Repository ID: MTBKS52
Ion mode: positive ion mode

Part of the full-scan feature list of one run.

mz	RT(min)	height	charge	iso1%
102.019	5.18	1.5e1	-	-
129.040	5.18	7.1e0	-	-
143.038	5.18	6.1e0	-	-
113.970	5.18	3.4e1	-	-
115.972	5.20	6.1e0	-	-
111.020	5.22	8.7e1	-	-
112.015	5.22	3.8e1	-	-
201.002	5.22	1.2e1	-	-
786.216	5.23	1.7e1	-	-
139.994	5.23	1.1e1	-	-
186.962	5.23	6.9e1	-	-
565.182	5.23	7.1e0	-	-
261.025	5.24	2.0e1	-	-
861.180	5.26	5.4e1	-	-
130.971	5.27	7.9e1	-	-
114.976	5.27	1.1e1	-	-
111.525	5.27	9.1e0	-	-
1500.352	5.30	3.5e1	-	-
497.011	5.32	1.0e1	-	-
141.961	5.34	5.2e1	-	-
110.020	5.34	2.9e1	-	-
128.954	5.35	3.5e1	-	-
158.004	5.35	3.2e1	-	-
143.044	5.35	7.1e0	-	-
552.258	5.37	2.4e1	-	-
520.242	5.39	5.7e1	-	-
111.532	5.39	1.1e1	-	-
160.969	5.39	5.1e0	-	-
159.969	5.40	2.8e1	-	-
111.974	5.40	8.6e0	-	-
117.960	5.41	1.0e1	-	-
114.976	5.41	1.0e1	-	-
142.963	5.43	9.1e0	-	-
113.967	5.44	4.4e1	-	-
422.096	5.45	1.0e1	-	-
111.525	5.45	1.0e1	-	-
101.042	5.45	8.3e0	-	-
115.958	5.47	9.1e0	-	-
130.970	5.48	8.7e1	-	-
112.014	5.48	4.8e1	-	-
